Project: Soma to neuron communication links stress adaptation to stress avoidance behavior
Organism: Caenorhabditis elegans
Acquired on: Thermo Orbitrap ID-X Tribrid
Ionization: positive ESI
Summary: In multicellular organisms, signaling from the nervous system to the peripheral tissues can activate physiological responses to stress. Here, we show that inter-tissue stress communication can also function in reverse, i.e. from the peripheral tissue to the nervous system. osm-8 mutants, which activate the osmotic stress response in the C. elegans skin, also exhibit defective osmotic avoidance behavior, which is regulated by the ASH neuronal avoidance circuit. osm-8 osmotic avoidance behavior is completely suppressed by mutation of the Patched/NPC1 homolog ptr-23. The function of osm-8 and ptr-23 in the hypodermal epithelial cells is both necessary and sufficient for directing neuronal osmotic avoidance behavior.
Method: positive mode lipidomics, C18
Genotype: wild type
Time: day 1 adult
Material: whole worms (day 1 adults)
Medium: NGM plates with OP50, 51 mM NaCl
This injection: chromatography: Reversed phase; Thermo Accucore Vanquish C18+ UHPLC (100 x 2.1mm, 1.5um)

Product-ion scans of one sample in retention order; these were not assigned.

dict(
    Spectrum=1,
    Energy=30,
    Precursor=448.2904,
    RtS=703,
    masses=[51.939, 59.060, 88.112, 97.065, 295.328],
    heights=[3852, 3147, 9999, 4177, 3276]
)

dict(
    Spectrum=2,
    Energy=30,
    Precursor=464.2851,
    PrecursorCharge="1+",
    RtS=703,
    masses=[56.764, 62.960, 72.313, 84.188, 85.127, 123.080, 220.431, 303.542],
    heights=[7602, 7455, 7328, 6733, 7226, 9999, 8012, 8075]
)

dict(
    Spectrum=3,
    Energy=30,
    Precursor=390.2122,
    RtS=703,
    masses=[60.444, 71.085, 94.293, 149.023, 173.419, 175.627],
    heights=[984, 1604, 862, 9999, 857, 853]
)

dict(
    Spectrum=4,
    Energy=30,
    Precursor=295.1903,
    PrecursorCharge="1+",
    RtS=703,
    masses=[72.927, 87.907, 123.081],
    heights=[6721, 9023, 9999]
)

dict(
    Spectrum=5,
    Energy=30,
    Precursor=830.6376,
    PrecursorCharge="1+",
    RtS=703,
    masses=[125.881, 146.981, 184.073, 462.262, 625.521, 647.499, 648.507, 771.487, 772.584],
    heights=[389, 3210, 9999, 345, 620, 5156, 1040, 1555, 602]
)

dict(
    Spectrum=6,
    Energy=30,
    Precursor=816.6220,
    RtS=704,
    masses=[184.073, 265.768, 267.443, 357.323],
    heights=[9999, 514, 612, 602]
)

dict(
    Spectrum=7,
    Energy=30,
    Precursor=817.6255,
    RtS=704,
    masses=[86.096, 95.085, 146.982, 184.073, 221.075, 613.519, 635.369, 635.501, 759.491],
    heights=[1456, 410, 5776, 2442, 418, 1290, 606, 9999, 2827]
)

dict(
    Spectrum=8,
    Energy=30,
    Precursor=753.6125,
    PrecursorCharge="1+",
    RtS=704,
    masses=[86.096, 184.073],
    heights=[266, 9999]
)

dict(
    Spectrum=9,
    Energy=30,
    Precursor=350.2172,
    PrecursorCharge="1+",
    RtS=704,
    masses=[78.585, 82.768, 92.290, 134.174, 157.885, 293.396],
    heights=[7021, 7333, 9062, 9999, 7460, 9853]
)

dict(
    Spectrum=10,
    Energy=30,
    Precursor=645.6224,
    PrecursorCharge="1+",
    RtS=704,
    masses=[89.060, 118.878, 146.018, 227.200, 307.369, 324.843],
    heights=[9999, 7577, 8173, 7836, 8568, 8720]
)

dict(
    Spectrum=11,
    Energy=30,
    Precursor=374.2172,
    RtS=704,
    masses=[52.948, 54.045, 104.769, 168.111],
    heights=[7963, 9589, 9999, 9145]
)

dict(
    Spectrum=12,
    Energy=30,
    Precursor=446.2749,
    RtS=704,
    masses=[51.687, 68.733, 75.440, 75.458, 86.131, 88.112, 97.383, 114.391, 127.075, 181.683, 306.112, 333.449, 352.573],
    heights=[6484, 7421, 6611, 6860, 6323, 9999, 6772, 6855, 6537, 6025, 6816, 5781, 6450]
)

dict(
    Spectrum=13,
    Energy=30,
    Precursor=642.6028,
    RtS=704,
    masses=[118.289, 177.417, 243.812, 252.264, 365.773],
    heights=[8217, 9101, 9999, 9467, 9315]
)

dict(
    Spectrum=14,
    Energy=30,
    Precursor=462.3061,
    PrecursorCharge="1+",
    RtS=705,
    masses=[93.239, 165.880, 221.347],
    heights=[9999, 9506, 9496]
)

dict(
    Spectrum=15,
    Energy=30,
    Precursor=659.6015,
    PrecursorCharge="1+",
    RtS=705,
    masses=[80.886, 95.925, 113.059, 409.430, 586.267],
    heights=[3942, 3757, 9999, 4328, 4497]
)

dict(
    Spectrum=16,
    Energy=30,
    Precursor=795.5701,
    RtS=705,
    masses=[86.096, 184.073],
    heights=[319, 9999]
)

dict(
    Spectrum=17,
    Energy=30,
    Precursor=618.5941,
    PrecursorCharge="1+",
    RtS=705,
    masses=[289.085, 581.878],
    heights=[9999, 9120]
)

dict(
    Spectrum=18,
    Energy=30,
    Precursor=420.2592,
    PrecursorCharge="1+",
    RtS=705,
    masses=[50.673, 78.708, 96.239, 99.044, 107.629, 155.329, 212.323, 213.853, 314.470],
    heights=[8110, 8837, 9325, 9779, 9403, 9672, 9491, 9999, 8857]
)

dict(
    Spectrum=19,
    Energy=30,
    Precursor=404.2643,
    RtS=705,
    masses=[88.112, 114.110, 167.057, 254.136],
    heights=[9999, 6503, 7719, 6845]
)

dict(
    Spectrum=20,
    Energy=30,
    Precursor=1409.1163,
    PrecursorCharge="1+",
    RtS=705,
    masses=[150.681, 184.074, 191.755, 260.989, 1133.174],
    heights=[1933, 9999, 1935, 1701, 2113]
)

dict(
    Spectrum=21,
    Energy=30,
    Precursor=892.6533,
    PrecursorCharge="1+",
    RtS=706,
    masses=[184.073, 184.093, 281.929, 286.029, 495.534, 834.603],
    heights=[9999, 755, 399, 445, 434, 1070]
)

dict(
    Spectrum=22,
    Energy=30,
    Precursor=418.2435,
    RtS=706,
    masses=[51.676, 118.200, 166.204, 289.878],
    heights=[9320, 9496, 8622, 9999]
)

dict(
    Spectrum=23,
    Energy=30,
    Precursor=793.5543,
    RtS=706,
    masses=[84.931, 96.089, 146.982, 184.073, 371.241, 441.239, 611.506, 793.555],
    heights=[2534, 2298, 6342, 9999, 2455, 2607, 2656, 8456]
)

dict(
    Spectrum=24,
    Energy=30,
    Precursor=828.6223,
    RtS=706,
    masses=[170.058, 174.896, 184.074, 377.407, 601.517, 602.522, 735.897],
    heights=[1988, 554, 1776, 507, 9999, 778, 554]
)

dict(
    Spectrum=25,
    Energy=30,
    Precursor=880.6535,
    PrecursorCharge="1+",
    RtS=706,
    masses=[120.997, 169.892, 184.073, 462.533, 860.014],
    heights=[2435, 2629, 9999, 2553, 2719]
)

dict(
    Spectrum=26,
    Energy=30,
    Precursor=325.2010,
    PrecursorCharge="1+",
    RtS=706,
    masses=[50.214, 55.549, 72.829, 105.588, 134.558, 166.687, 170.489, 187.624, 188.382],
    heights=[8061, 8793, 8744, 9042, 8485, 9828, 8749, 8998, 9999]
)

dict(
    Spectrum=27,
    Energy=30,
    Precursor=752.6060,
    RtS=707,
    masses=[86.096, 184.073],
    heights=[298, 9999]
)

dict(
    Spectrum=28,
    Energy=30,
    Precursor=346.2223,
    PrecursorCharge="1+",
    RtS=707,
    masses=[77.870, 87.263, 97.065, 120.816, 235.533, 258.861, 341.940],
    heights=[8359, 8686, 9999, 8788, 8910, 9364, 9203]
)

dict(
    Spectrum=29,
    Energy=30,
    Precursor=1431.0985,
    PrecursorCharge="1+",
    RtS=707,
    masses=[179.912, 635.499, 759.498, 818.569, 1028.285],
    heights=[2220, 9999, 4838, 4902, 2798]
)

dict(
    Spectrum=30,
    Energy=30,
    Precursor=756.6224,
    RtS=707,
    masses=[86.096, 184.073, 185.077, 186.078, 187.081, 615.524, 756.622],
    heights=[396, 9999, 3261, 2289, 281, 263, 276]
)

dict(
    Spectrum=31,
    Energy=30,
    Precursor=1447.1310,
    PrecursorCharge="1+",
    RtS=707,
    masses=[169.904, 184.073, 215.482],
    heights=[2605, 9999, 2883]
)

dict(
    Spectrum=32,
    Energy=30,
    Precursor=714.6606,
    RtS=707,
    masses=[102.127, 166.015, 393.999, 425.214],
    heights=[9999, 1074, 1204, 1116]
)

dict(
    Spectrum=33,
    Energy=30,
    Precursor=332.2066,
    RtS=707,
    masses=[125.037, 127.098, 140.125, 290.027, 304.809],
    heights=[9149, 9994, 9916, 9252, 9999]
)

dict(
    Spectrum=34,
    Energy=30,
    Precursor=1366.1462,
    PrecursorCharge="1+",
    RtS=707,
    masses=[173.143, 184.073, 289.435],
    heights=[957, 9999, 966]
)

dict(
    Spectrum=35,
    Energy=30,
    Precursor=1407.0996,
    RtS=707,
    masses=[216.974, 370.480, 698.636, 1144.854],
    heights=[8900, 9711, 8676, 9999]
)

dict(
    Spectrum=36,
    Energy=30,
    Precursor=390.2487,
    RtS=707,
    masses=[57.838, 71.086, 87.433, 104.099, 107.332, 149.023, 238.614],
    heights=[1135, 1052, 1057, 1329, 1139, 9999, 1032]
)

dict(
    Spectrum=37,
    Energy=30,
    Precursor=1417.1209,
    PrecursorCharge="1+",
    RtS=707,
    masses=[253.676, 303.939, 315.012],
    heights=[9999, 9218, 8959]
)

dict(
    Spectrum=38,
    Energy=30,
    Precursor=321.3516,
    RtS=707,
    masses=[53.415, 76.269, 94.119, 107.043, 318.205],
    heights=[8944, 8974, 9311, 9999, 8456]
)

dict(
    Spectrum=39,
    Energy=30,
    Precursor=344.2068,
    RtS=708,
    masses=[62.041, 91.114, 168.032, 317.350],
    heights=[9193, 9213, 9169, 9999]
)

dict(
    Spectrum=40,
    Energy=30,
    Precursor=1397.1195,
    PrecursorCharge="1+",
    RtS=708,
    masses=[184.073, 237.938, 393.150, 1210.552],
    heights=[9999, 3632, 5019, 4304]
)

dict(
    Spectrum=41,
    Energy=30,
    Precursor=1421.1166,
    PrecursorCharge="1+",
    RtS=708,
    masses=[184.073, 273.078, 426.592, 701.104],
    heights=[9999, 2800, 2624, 2252]
)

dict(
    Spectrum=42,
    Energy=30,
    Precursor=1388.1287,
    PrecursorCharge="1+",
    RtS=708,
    masses=[146.982, 184.074, 570.549, 592.526, 716.525, 775.592, 1057.705],
    heights=[7392, 1125, 3410, 9999, 8007, 9989, 1285]
)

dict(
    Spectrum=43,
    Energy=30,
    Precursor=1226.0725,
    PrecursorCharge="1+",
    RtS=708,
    masses=[173.080, 207.789, 218.909, 240.001, 962.712],
    heights=[9999, 3979, 4148, 4626, 4460]
)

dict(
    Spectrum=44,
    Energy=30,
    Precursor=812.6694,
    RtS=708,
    masses=[86.096, 124.999, 184.073, 185.077, 186.078],
    heights=[298, 203, 9999, 2170, 911]
)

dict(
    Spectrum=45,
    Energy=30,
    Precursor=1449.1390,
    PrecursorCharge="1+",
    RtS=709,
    masses=[170.755, 184.074, 1137.296],
    heights=[4462, 9999, 5278]
)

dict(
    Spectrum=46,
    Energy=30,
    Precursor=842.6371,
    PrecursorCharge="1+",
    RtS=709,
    masses=[184.073, 336.366],
    heights=[9999, 952]
)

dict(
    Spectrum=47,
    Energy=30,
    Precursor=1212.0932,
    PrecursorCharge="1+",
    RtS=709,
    masses=[139.894, 146.951, 162.859, 228.204, 491.557, 515.101, 549.997, 562.816, 563.793, 703.107],
    heights=[9262, 9027, 8124, 9721, 9320, 9999, 9418, 9052, 8881, 9628]
)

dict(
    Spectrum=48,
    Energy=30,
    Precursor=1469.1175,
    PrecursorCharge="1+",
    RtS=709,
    masses=[184.073, 309.987, 459.717, 473.024, 673.516, 674.519],
    heights=[9999, 785, 869, 973, 1451, 1329]
)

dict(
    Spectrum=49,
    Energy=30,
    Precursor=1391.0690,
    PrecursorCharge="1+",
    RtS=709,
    masses=[429.331, 490.175, 638.532, 640.194, 727.873, 1184.788, 1200.714],
    heights=[6210, 6254, 9999, 6210, 5302, 6118, 6303]
)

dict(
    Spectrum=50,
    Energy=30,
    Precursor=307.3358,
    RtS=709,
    masses=[54.158, 76.859, 87.307, 103.742, 107.545, 110.912, 174.648],
    heights=[9501, 9364, 9218, 9999, 8905, 9315, 9091]
)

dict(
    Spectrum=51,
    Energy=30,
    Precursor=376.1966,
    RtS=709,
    masses=[54.584, 84.140, 84.627, 96.656, 101.387, 155.483, 211.689, 304.269],
    heights=[7792, 8891, 9101, 7836, 9594, 9149, 7963, 9999]
)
